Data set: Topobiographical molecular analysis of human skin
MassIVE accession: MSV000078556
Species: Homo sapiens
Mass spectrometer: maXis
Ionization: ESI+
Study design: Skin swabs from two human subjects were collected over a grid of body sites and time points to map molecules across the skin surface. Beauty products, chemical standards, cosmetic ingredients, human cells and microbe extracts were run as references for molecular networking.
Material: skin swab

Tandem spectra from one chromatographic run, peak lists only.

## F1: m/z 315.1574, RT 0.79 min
{"data": [[105.0339, 10], [149.0592, 100], [150.0631, 14], [151.0659, 5]]}

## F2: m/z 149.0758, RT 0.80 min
{"data": [[96.9648, 23], [105.0325, 100], [106.0386, 29], [113.9613, 23], [115.0075, 19], [120.8385, 22], [124.0350, 20], [132.0041, 21], [137.0168, 19], [141.0159, 21]]}

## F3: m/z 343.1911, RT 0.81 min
{"data": [[105.0322, 60], [118.0616, 6], [120.0813, 6], [158.0168, 5], [163.0742, 100], [163.1056, 5], [164.0784, 13], [171.0771, 5], [181.0454, 6], [207.0564, 5]]}

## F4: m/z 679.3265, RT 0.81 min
{"data": [[337.1044, 64], [338.1053, 14], [340.8945, 4], [365.1365, 100], [366.1399, 30], [367.1374, 12], [656.7598, 4]]}

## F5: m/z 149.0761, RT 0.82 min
{"data": [[99.0294, 15], [100.0291, 12], [104.0597, 11], [105.0332, 100], [105.0579, 14], [106.0366, 12], [121.0987, 17], [131.0191, 15], [131.9995, 13], [142.0400, 12]]}

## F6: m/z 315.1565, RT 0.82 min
{"data": [[105.0335, 32], [115.0800, 5], [122.0941, 5], [149.0592, 100], [150.0624, 20], [169.0703, 5], [271.9615, 5], [291.0427, 4], [301.1311, 5]]}

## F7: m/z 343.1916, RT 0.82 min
{"data": [[93.0696, 5], [105.0342, 55], [106.0368, 7], [112.0419, 6], [137.0354, 6], [138.9810, 6], [163.0762, 100], [164.0806, 11], [305.2508, 6], [327.0844, 5]]}

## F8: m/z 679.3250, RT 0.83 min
{"data": [[337.1033, 45], [338.1065, 11], [365.1354, 100], [366.1416, 22], [621.2756, 5]]}

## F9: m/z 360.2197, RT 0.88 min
{"data": [[105.0332, 25], [163.0752, 100], [164.0773, 13]]}

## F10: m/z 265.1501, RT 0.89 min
{"data": [[116.0174, 12], [130.0492, 6], [144.0113, 16], [145.0126, 5], [145.0670, 12], [162.0215, 100], [163.0230, 8], [225.0843, 4], [248.0952, 20], [249.0951, 8]]}

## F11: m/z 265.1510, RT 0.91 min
{"data": [[115.0587, 8], [116.0147, 25], [144.0085, 15], [162.0222, 100], [163.0246, 14], [169.0186, 8], [212.1946, 9], [227.1651, 9], [248.0949, 34], [249.1016, 12]]}

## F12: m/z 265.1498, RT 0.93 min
{"data": [[115.0033, 4], [116.0172, 7], [144.0104, 15], [145.0663, 5], [162.0218, 100], [163.0242, 5], [237.0656, 4], [248.0952, 36], [249.0964, 7]]}

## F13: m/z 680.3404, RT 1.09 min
{"data": [[245.0051, 5], [337.1035, 45], [338.0980, 22], [347.1817, 4], [365.1348, 100], [366.1350, 23], [368.1370, 6], [391.9759, 5], [505.5530, 7], [661.2150, 4]]}

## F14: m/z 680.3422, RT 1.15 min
{"data": [[337.1043, 44], [338.1059, 11], [365.1353, 100], [366.1384, 33], [472.0892, 5], [520.7123, 4]]}

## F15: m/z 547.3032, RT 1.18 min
{"data": [[146.0599, 43], [167.0701, 8], [170.0606, 14], [188.0720, 45], [189.0724, 20], [205.0963, 100], [206.0963, 12], [337.1048, 58], [338.1105, 14], [339.1094, 10]]}

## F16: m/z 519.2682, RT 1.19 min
{"data": [[119.0725, 11], [144.0806, 14], [146.0594, 25], [159.0927, 7], [188.0690, 68], [189.0719, 11], [205.0968, 100], [206.0994, 10], [337.1046, 18], [365.1341, 15]]}

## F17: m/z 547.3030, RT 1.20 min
{"data": [[115.0534, 11], [118.0667, 17], [132.0776, 14], [146.0582, 37], [147.0643, 16], [188.0715, 49], [189.0758, 20], [205.0967, 100], [337.1039, 43], [338.1061, 12]]}

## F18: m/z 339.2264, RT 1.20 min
{"data": [[118.0634, 19], [146.0544, 6], [147.0619, 6], [163.0709, 13], [188.0715, 28], [189.0733, 8], [205.0991, 8], [206.1008, 8], [221.0133, 6], [337.1042, 100]]}

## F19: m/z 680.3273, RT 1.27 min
{"data": [[337.1032, 53], [338.1077, 14], [365.1364, 100], [366.1346, 10], [367.1432, 8]]}

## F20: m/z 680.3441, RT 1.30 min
{"data": [[337.1050, 47], [338.1055, 12], [365.1360, 100], [366.1408, 22], [367.1465, 5]]}

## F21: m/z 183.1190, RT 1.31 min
{"data": [[95.0499, 24], [97.0275, 33], [97.0608, 22], [108.0563, 22], [124.0882, 25], [137.9633, 23], [141.9599, 70], [146.0247, 23], [158.0443, 22], [165.0881, 100]]}

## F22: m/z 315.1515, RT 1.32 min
{"data": [[105.0329, 25], [149.0592, 100], [150.0617, 17], [157.0832, 8], [183.1012, 6]]}

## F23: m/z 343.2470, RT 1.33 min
{"data": [[105.0331, 42], [106.0368, 9], [143.1119, 5], [163.0744, 91], [164.0775, 13], [183.0989, 100], [184.0997, 9], [185.1087, 4], [248.0927, 4]]}

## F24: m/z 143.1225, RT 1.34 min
{"data": [[91.0294, 8], [97.1015, 15], [98.1073, 8], [100.0350, 17], [107.0852, 100], [108.0897, 21], [118.0457, 11], [123.0031, 7], [125.0963, 86], [126.0981, 24]]}

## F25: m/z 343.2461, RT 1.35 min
{"data": [[105.0333, 24], [163.0752, 55], [164.0767, 5], [183.0987, 100], [184.1022, 11]]}

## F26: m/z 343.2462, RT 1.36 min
{"data": [[105.0331, 12], [163.0752, 41], [183.0991, 100], [184.1015, 12]]}

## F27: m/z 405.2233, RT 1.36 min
{"data": [[137.0331, 12], [155.0388, 15], [181.0500, 19], [184.1106, 13], [199.0632, 23], [217.0719, 27], [245.0690, 100], [263.0831, 21], [341.1605, 14], [359.1719, 28]]}

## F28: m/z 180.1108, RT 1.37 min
{"data": [[118.0473, 19], [123.0097, 16], [125.0970, 21], [135.0573, 16], [141.0206, 22], [143.1052, 100], [144.1120, 22], [144.9915, 16], [159.9687, 19], [171.0841, 59]]}

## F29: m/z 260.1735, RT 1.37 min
{"data": [[143.1071, 22], [171.0833, 34], [173.0292, 12], [180.0905, 100], [199.0620, 16], [217.0759, 32], [242.1629, 14], [243.0323, 28], [245.0682, 19], [258.2533, 13]]}

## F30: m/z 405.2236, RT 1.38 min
{"data": [[143.1059, 12], [181.0505, 10], [199.0646, 12], [217.0774, 11], [245.0690, 100], [246.0714, 13], [257.0565, 9], [263.0799, 53], [341.1529, 18], [359.1748, 47]]}

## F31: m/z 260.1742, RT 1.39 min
{"data": [[143.1059, 15], [171.0864, 25], [180.0895, 100], [181.0544, 17], [217.0726, 36], [218.0969, 13], [242.0231, 16], [243.0312, 17], [245.0717, 17], [258.2564, 14]]}

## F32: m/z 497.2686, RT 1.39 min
{"data": [[105.0355, 5], [148.0522, 6], [167.0635, 5], [178.9940, 5], [183.1004, 5], [337.1026, 100], [338.1075, 49], [339.1092, 11], [397.1496, 5], [419.1060, 5]]}

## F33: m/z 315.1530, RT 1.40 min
{"data": [[105.0329, 54], [106.0346, 11], [123.0759, 4], [149.0588, 100], [150.0627, 9], [151.0639, 8], [174.0178, 5], [176.9359, 5], [293.0474, 5], [313.3241, 5]]}

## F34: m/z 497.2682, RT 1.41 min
{"data": [[281.0729, 6], [335.0793, 6], [337.1031, 100], [338.1067, 19], [339.1069, 9], [365.1263, 10], [385.1376, 6], [394.6694, 7], [395.8354, 6], [445.2121, 7]]}

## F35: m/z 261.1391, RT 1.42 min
{"data": [[107.0863, 32], [125.0946, 44], [143.1047, 77], [171.0859, 55], [180.0896, 100], [199.0685, 30], [216.0085, 29], [217.0691, 27], [243.0269, 26], [245.0684, 48]]}

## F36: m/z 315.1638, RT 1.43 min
{"data": [[105.0327, 34], [106.0385, 6], [109.0672, 4], [149.0596, 100], [150.0662, 11], [151.0721, 4], [237.0727, 5], [248.0834, 4]]}

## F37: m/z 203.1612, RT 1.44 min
{"data": [[105.0324, 50], [123.0803, 57], [125.0001, 67], [130.0946, 61], [140.1110, 52], [155.1293, 59], [167.0719, 54], [169.0884, 78], [185.0507, 100], [188.0692, 61]]}

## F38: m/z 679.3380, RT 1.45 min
{"data": [[257.0119, 4], [337.1048, 48], [338.1078, 9], [365.1347, 100], [366.1386, 16], [367.1388, 8], [473.1829, 4]]}

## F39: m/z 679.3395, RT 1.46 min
{"data": [[118.0184, 4], [259.0943, 5], [337.1048, 70], [338.1079, 6], [345.9607, 5], [365.1355, 100], [366.1378, 29], [367.1485, 6], [532.1028, 5], [604.7072, 5]]}

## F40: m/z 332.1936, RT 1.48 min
{"data": [[105.0326, 34], [149.0593, 100], [150.0629, 16], [150.1230, 4], [151.0648, 5], [255.0778, 5], [267.0691, 4], [295.1239, 4], [303.0838, 5]]}

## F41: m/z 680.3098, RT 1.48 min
{"data": [[105.0295, 6], [275.0492, 7], [337.1055, 77], [338.1077, 17], [365.1360, 100], [366.1440, 24], [367.1394, 9], [527.1431, 7], [534.1182, 7], [666.9748, 7]]}

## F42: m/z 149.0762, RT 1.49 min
{"data": [[100.0311, 13], [105.0330, 100], [106.0200, 15], [108.0377, 13], [118.0422, 13], [121.0294, 14], [124.9934, 17], [126.0470, 17], [127.0512, 13], [132.0062, 14]]}

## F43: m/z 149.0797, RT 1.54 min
{"data": [[105.0111, 18], [105.0341, 100], [105.0702, 21], [107.0460, 23], [113.9630, 20], [117.0549, 20], [123.9641, 18], [125.0312, 24], [126.9549, 19], [135.1082, 20]]}

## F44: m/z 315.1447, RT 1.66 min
{"data": [[105.0334, 26], [149.0592, 100], [150.0632, 18]]}

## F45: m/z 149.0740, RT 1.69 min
{"data": [[105.0325, 100], [106.0372, 19], [113.9651, 25], [119.0477, 19], [121.0528, 20], [126.0381, 20], [129.0423, 27], [131.0442, 25], [136.8680, 26], [143.1083, 19]]}

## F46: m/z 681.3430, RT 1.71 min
{"data": [[176.0826, 6], [207.0849, 6], [337.1039, 51], [338.1093, 20], [339.1040, 6], [365.1358, 100], [366.1392, 23], [366.2025, 5], [367.1395, 12], [502.9904, 5]]}

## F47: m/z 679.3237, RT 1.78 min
{"data": [[162.0181, 4], [243.0920, 4], [337.1029, 53], [339.0972, 4], [365.1360, 100], [365.9632, 4], [366.1387, 18], [574.1170, 4], [603.8224, 5], [659.5244, 5]]}

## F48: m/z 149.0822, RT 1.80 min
{"data": [[104.9561, 9], [105.0332, 100], [106.0355, 12], [121.1053, 10], [122.0326, 9], [131.0328, 11], [132.0005, 15], [133.0616, 10], [136.9890, 8], [146.0391, 8]]}

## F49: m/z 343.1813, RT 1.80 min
{"data": [[105.0332, 46], [137.0611, 6], [163.0757, 100], [164.0789, 14], [180.0650, 6], [181.0909, 4], [238.7532, 6], [285.1206, 5], [324.1606, 4], [324.8733, 6]]}

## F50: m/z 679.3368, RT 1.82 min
{"data": [[197.1002, 4], [330.0359, 4], [337.1057, 39], [338.1049, 10], [365.1352, 100], [366.1410, 21], [367.1384, 11], [386.2269, 4]]}

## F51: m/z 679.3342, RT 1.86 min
{"data": [[110.0682, 8], [134.0748, 5], [337.1022, 52], [338.1082, 21], [357.0345, 5], [365.1343, 100], [366.1389, 25], [367.1382, 7], [508.1405, 5], [517.1706, 5]]}

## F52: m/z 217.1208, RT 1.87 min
{"data": [[105.0337, 7], [117.0506, 9], [125.0956, 6], [143.0724, 15], [144.0813, 100], [145.0848, 14], [156.0834, 6], [173.1072, 7], [181.1230, 8], [185.0533, 6]]}

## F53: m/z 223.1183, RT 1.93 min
{"data": [[95.0479, 47], [109.0672, 57], [135.0342, 53], [146.0006, 47], [155.0195, 62], [167.0598, 57], [176.0510, 57], [200.0559, 51], [205.0847, 100], [209.0667, 49]]}

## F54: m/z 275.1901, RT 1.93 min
{"data": [[101.0714, 15], [111.0804, 72], [128.1066, 21], [129.0655, 44], [130.0498, 53], [147.0757, 100], [239.1382, 14], [240.1220, 19], [257.1479, 89], [258.1533, 15]]}

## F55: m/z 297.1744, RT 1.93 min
{"data": [[151.0448, 11], [169.0587, 33], [170.0903, 10], [194.0442, 13], [211.0688, 13], [252.1153, 12], [257.2485, 20], [279.1310, 100], [280.1198, 35], [281.1243, 20]]}

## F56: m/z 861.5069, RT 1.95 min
{"data": [[183.0431, 24], [201.0556, 12], [219.0664, 6], [251.0706, 9], [268.0967, 11], [329.1114, 22], [373.1036, 11], [587.2596, 100], [588.2629, 34], [589.2650, 12]]}

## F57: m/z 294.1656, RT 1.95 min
{"data": [[97.9918, 8], [124.0057, 7], [130.0513, 8], [221.0851, 19], [251.1069, 14], [276.1228, 100], [277.1221, 12], [278.1161, 7], [280.1104, 7], [285.1286, 36]]}

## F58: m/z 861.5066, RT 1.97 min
{"data": [[183.0425, 20], [185.0253, 9], [201.0522, 21], [268.0976, 11], [269.0820, 9], [329.1118, 21], [373.1000, 12], [587.2607, 100], [588.2634, 26], [589.2703, 9]]}

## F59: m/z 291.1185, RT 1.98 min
{"data": [[115.0548, 10], [123.0441, 56], [139.0391, 100], [140.0427, 15], [147.0452, 19], [165.0538, 22], [207.0646, 19], [221.0836, 18], [273.0730, 12], [276.1130, 12]]}

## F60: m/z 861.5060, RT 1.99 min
{"data": [[183.0443, 27], [201.0539, 18], [209.0632, 9], [225.0507, 8], [268.0937, 10], [329.1156, 13], [331.0926, 9], [587.2601, 100], [588.2621, 28], [589.2764, 10]]}

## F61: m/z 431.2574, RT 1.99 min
{"data": [[111.0789, 16], [183.0419, 28], [233.0775, 15], [245.0490, 21], [257.1488, 96], [258.1482, 16], [275.1598, 100], [276.1614, 19], [294.1377, 14], [329.1103, 17]]}

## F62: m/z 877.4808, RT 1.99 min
{"data": [[181.0063, 14], [198.0102, 19], [199.0150, 21], [217.0278, 24], [297.1442, 17], [311.0637, 15], [602.2164, 34], [603.2288, 100], [604.2352, 32], [605.2305, 14]]}

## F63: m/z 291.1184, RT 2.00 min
{"data": [[119.0487, 4], [123.0436, 45], [124.0484, 5], [139.0387, 100], [140.0413, 9], [147.0437, 12], [165.0542, 21], [166.0581, 5], [207.0639, 15], [249.0723, 4]]}

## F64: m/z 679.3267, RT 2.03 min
{"data": [[337.1038, 40], [338.1070, 14], [365.1356, 100], [366.1376, 18], [367.1406, 8]]}

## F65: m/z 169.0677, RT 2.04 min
{"data": [[109.0279, 30], [110.0336, 5], [111.0069, 12], [125.0613, 6], [125.0957, 4], [126.0306, 14], [139.0410, 5], [141.0542, 100], [142.0584, 10], [151.0408, 6]]}

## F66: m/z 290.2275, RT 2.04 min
{"data": [[123.0458, 47], [139.0405, 100], [140.0449, 29], [145.0491, 75], [147.0464, 51], [151.0745, 31], [162.0253, 43], [165.0606, 42], [204.1195, 35], [266.9987, 44]]}

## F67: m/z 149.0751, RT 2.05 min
{"data": [[102.0315, 41], [105.0329, 100], [118.0595, 37], [123.0428, 50], [129.0220, 37], [130.0062, 69], [136.0250, 41], [136.0529, 54], [138.0428, 48], [141.9785, 39]]}

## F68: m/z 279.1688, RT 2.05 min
{"data": [[116.0162, 20], [144.0113, 20], [159.0824, 13], [162.0217, 100], [163.0249, 6], [164.0184, 7], [207.1416, 4], [244.1026, 4], [262.1079, 43], [263.1132, 9]]}

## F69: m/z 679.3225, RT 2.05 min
{"data": [[180.1024, 5], [262.0888, 5], [337.1068, 52], [338.1075, 6], [365.1338, 100], [366.1371, 12], [367.1335, 6], [517.1935, 4], [652.7665, 5], [676.9885, 5]]}

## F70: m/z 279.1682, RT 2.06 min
{"data": [[116.0145, 14], [130.0498, 11], [144.0091, 18], [162.0220, 100], [163.0253, 10], [225.1490, 11], [235.0931, 6], [244.0989, 9], [262.1116, 75], [263.1100, 9]]}

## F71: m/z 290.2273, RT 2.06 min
{"data": [[113.0712, 71], [145.0502, 100], [165.0550, 41], [186.0066, 28], [189.0833, 29], [213.1166, 36], [225.1568, 35], [226.1587, 28], [233.0764, 34], [271.1617, 54]]}

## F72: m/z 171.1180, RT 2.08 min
{"data": [[109.0273, 38], [111.0090, 14], [125.0583, 24], [126.0303, 16], [126.0595, 13], [127.0344, 17], [141.0539, 79], [142.0576, 18], [151.0728, 14], [169.0487, 100]]}

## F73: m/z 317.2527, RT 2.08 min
{"data": [[105.0327, 7], [149.0604, 23], [171.0995, 100], [172.1000, 7]]}

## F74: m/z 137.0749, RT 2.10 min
{"data": [[93.0410, 22], [94.0411, 42], [98.9544, 23], [112.0424, 90], [112.9889, 22], [121.0246, 25], [121.0477, 28], [122.0357, 100], [129.0221, 25], [133.0159, 23]]}

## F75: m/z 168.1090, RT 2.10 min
{"data": [[106.0426, 5], [111.0083, 6], [117.0906, 12], [121.0530, 5], [131.1050, 17], [141.0650, 5], [147.0345, 8], [148.0731, 5], [149.1167, 100], [150.1201, 10]]}

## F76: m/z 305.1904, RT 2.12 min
{"data": [[94.0415, 10], [122.0366, 28], [137.0598, 100], [138.0631, 11], [153.0706, 6], [155.0317, 6], [181.0655, 6], [213.0879, 7], [273.1129, 10], [285.1155, 8]]}

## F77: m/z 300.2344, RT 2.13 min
{"data": [[94.0414, 9], [122.0345, 9], [127.0746, 8], [130.0510, 7], [133.0868, 7], [137.0594, 100], [147.0749, 12], [177.1147, 13], [273.1096, 14], [283.1734, 18]]}

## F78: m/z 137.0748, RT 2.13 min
{"data": [[94.0411, 74], [104.0395, 26], [107.0502, 29], [109.0673, 28], [112.0464, 41], [113.9631, 28], [121.0322, 33], [122.0367, 100], [123.0407, 33], [135.0390, 43]]}

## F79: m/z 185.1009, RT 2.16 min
{"data": [[95.0125, 18], [110.0348, 11], [111.0402, 18], [125.0595, 30], [138.0380, 9], [153.0540, 100], [154.0611, 50], [155.0666, 13], [165.0887, 11], [170.0622, 23]]}

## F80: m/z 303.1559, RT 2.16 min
{"data": [[94.0407, 12], [122.0355, 15], [137.0594, 100], [138.0618, 8], [269.1492, 5], [273.1146, 6]]}

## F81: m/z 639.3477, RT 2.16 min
{"data": [[116.0164, 5], [144.0115, 6], [162.0215, 21], [179.0478, 43], [180.0497, 5], [293.1528, 100], [294.1551, 23], [295.1523, 9]]}

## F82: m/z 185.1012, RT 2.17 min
{"data": [[110.0366, 7], [111.0436, 4], [125.0600, 30], [126.0679, 5], [139.0374, 5], [153.0546, 100], [154.0615, 41], [170.0571, 6], [183.0983, 5]]}

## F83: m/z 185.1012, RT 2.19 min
{"data": [[111.0430, 5], [125.0586, 26], [127.0759, 7], [139.0366, 10], [142.9729, 6], [153.0546, 100], [154.0616, 39], [155.0656, 9], [170.0555, 6], [183.1008, 7]]}

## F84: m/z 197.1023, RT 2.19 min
{"data": [[108.0202, 20], [125.0606, 14], [135.0793, 7], [141.0537, 8], [149.0587, 6], [151.0390, 100], [151.0754, 8], [152.0434, 7], [165.0565, 6], [179.0701, 34]]}

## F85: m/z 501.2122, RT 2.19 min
{"data": [[137.0542, 100], [185.0815, 77], [191.0377, 71], [213.0703, 68], [239.1385, 68], [251.0673, 79], [259.0784, 100], [353.0302, 71], [392.0630, 91], [457.0827, 77]]}

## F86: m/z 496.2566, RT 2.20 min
{"data": [[115.0609, 11], [139.0360, 11], [153.0545, 23], [154.0638, 22], [185.0812, 100], [186.0840, 27], [235.9720, 11], [251.1555, 12], [281.1047, 20], [347.1325, 21]]}

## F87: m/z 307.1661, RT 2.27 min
{"data": [[116.0146, 10], [129.0902, 14], [162.0217, 100], [165.0880, 38], [179.0482, 57], [180.0561, 9], [185.0828, 15], [186.0897, 8], [204.1069, 8], [214.0883, 16]]}

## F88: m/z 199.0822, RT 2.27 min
{"data": [[95.0491, 13], [123.0441, 26], [125.0224, 17], [140.0465, 100], [141.0496, 13], [155.0707, 38], [163.0749, 14], [181.0506, 18], [181.0852, 13], [182.0850, 10]]}

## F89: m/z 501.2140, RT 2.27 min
{"data": [[116.0440, 71], [124.0107, 67], [176.9677, 60], [179.0038, 67], [184.0703, 100], [263.1327, 57], [394.1152, 67], [431.1129, 62], [499.1458, 57], [499.2213, 69]]}

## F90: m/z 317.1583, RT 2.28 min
{"data": [[105.0330, 28], [149.0592, 100], [150.0647, 33], [163.0397, 8], [194.0572, 8], [195.0607, 8], [223.1030, 6], [253.1085, 8], [263.0912, 9], [281.1030, 13]]}

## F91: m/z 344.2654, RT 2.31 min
{"data": [[97.0628, 6], [105.0329, 31], [106.0362, 10], [163.0753, 100], [164.0774, 20], [196.0076, 6], [277.0773, 5], [324.0675, 5], [327.2036, 8], [328.1965, 7]]}

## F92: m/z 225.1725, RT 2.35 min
{"data": [[123.0819, 18], [123.1172, 14], [140.0470, 32], [155.0711, 100], [156.0738, 10], [166.9572, 12], [167.0694, 10], [181.0495, 67], [207.1357, 21], [209.0807, 45]]}

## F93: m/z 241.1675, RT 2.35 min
{"data": [[105.0334, 40], [128.0662, 34], [132.1006, 44], [165.0907, 33], [168.1126, 34], [179.1044, 55], [197.1311, 100], [206.0650, 33], [239.0860, 40], [239.1231, 39]]}

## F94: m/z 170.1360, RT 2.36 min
{"data": [[112.0733, 9], [124.1143, 5], [127.0999, 7], [134.0970, 9], [139.9836, 6], [152.1063, 100], [153.1089, 13], [154.1108, 5], [160.0526, 6]]}

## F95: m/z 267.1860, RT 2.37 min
{"data": [[111.0465, 53], [123.0824, 51], [123.1160, 82], [143.0965, 53], [169.0883, 53], [175.0631, 60], [186.1719, 53], [239.0450, 62], [265.0960, 62], [265.1418, 100]]}

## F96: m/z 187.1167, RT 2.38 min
{"data": [[95.0844, 20], [101.0977, 9], [109.0648, 10], [123.0800, 100], [124.0827, 11], [141.0394, 8], [141.0898, 23], [151.0752, 31], [166.0514, 8], [169.0827, 19]]}

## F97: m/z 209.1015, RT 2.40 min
{"data": [[95.0849, 45], [105.0324, 22], [111.0423, 23], [123.0814, 80], [149.0583, 100], [149.0965, 88], [150.1025, 27], [151.0744, 30], [184.1519, 23], [207.1373, 41]]}

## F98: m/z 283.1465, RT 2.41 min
{"data": [[145.1035, 14], [147.1164, 13], [163.1487, 12], [166.0617, 12], [187.1199, 12], [222.1646, 11], [265.1391, 24], [267.1219, 14], [267.1956, 11], [281.1345, 100]]}

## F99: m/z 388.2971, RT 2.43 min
{"data": [[133.0853, 45], [149.0959, 9], [177.1118, 19], [209.1551, 11], [221.1397, 7], [265.1665, 13], [327.2051, 6], [371.2270, 100], [372.2345, 15], [373.2337, 8]]}

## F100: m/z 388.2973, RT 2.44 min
{"data": [[133.0857, 48], [167.0342, 17], [177.1130, 43], [221.1383, 14], [265.1658, 25], [283.1763, 16], [322.0733, 12], [327.2034, 17], [371.2277, 100], [372.2309, 35]]}

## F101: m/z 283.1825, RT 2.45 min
{"data": [[103.0743, 19], [143.0987, 18], [163.0776, 17], [167.1086, 20], [223.0944, 16], [239.0019, 20], [265.1385, 100], [266.1448, 22], [281.0988, 20], [281.1357, 67]]}

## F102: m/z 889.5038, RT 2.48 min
{"data": [[175.0761, 8], [187.1100, 8], [193.0856, 17], [199.1085, 10], [247.1325, 15], [265.1432, 100], [266.1468, 27], [283.1541, 13], [445.2063, 35], [446.2081, 13]]}

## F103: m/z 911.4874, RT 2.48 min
{"data": [[173.1063, 6], [242.0547, 6], [265.1451, 20], [341.1553, 7], [377.2076, 6], [446.2156, 8], [449.1795, 6], [467.1892, 100], [468.1888, 19], [469.1867, 7]]}

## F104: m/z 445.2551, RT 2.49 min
{"data": [[159.0798, 5], [247.1318, 36], [265.1429, 100], [266.1463, 16]]}

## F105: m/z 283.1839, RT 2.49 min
{"data": [[143.0905, 16], [149.1331, 15], [151.0305, 15], [153.0530, 15], [194.0680, 17], [203.1138, 16], [211.1158, 14], [251.0851, 23], [265.1436, 64], [281.1401, 100]]}

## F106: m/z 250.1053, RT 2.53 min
{"data": [[98.9748, 41], [100.0310, 32], [107.0517, 51], [148.0473, 31], [160.0929, 29], [184.0560, 48], [193.0593, 100], [210.9828, 33], [221.0528, 37], [235.0603, 59]]}

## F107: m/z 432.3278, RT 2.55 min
{"data": [[133.0856, 42], [177.1123, 29], [221.1379, 14], [265.1689, 5], [283.1780, 6], [309.1888, 8], [415.2523, 100], [416.2565, 29], [417.2579, 6], [429.2084, 5]]}

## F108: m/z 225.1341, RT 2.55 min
{"data": [[105.0314, 50], [105.0681, 90], [110.0598, 56], [146.1076, 54], [149.0576, 100], [151.0842, 50], [156.0659, 54], [178.0828, 74], [207.1369, 72], [214.1074, 66]]}

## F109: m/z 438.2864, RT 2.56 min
{"data": [[112.9929, 74], [225.1088, 94], [229.0477, 100], [257.1839, 71], [268.0932, 74], [268.1518, 80], [322.1089, 74], [365.1647, 80], [366.1532, 94], [383.0916, 80]]}

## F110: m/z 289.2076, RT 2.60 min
{"data": [[125.0961, 18], [129.0654, 18], [130.0490, 100], [147.0763, 48], [160.1322, 23], [167.0703, 12], [184.1538, 11], [195.1029, 11], [254.1394, 32], [271.1649, 42]]}

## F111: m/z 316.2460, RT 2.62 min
{"data": [[99.0488, 6], [105.0345, 38], [149.0591, 100], [150.0620, 25], [224.0862, 6], [257.1385, 13], [281.1379, 6], [297.1253, 7], [297.1664, 6], [299.1621, 11]]}

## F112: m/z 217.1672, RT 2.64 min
{"data": [[97.1025, 91], [103.0371, 96], [107.0856, 76], [111.0822, 76], [125.0985, 96], [140.0260, 74], [143.1035, 93], [171.1277, 67], [174.0661, 78], [215.1262, 100]]}

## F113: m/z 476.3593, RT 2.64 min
{"data": [[133.0858, 23], [177.1122, 19], [221.1433, 14], [265.1647, 11], [353.2150, 9], [371.2289, 11], [391.1110, 9], [459.2802, 100], [460.2825, 29], [461.2827, 11]]}

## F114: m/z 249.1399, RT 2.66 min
{"data": [[115.0538, 100], [116.0608, 47], [128.0619, 61], [129.0686, 43], [141.0701, 97], [159.0803, 64], [187.0751, 83], [189.0881, 40], [219.1004, 37], [221.1159, 39]]}

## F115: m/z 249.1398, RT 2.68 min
{"data": [[115.0540, 52], [116.0621, 43], [128.0608, 51], [129.0700, 46], [141.0692, 73], [159.0801, 37], [187.0749, 100], [204.0784, 32], [221.1176, 29], [231.0997, 56]]}

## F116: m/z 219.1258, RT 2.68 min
{"data": [[111.0431, 28], [115.0551, 50], [128.0610, 49], [145.0623, 32], [155.0698, 35], [159.0800, 26], [173.0805, 91], [174.0670, 30], [189.0909, 100], [217.1067, 47]]}

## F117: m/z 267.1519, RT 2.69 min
{"data": [[115.0528, 10], [129.0699, 11], [142.0755, 9], [157.0637, 8], [171.0415, 7], [187.0731, 13], [231.1001, 7], [249.1122, 100], [250.1130, 10], [265.1401, 7]]}

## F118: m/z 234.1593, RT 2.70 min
{"data": [[111.0436, 15], [127.0735, 5], [155.0694, 24], [173.0803, 38], [179.1049, 4], [199.0974, 7], [200.1023, 5], [217.1068, 100], [218.1100, 23], [219.1096, 6]]}
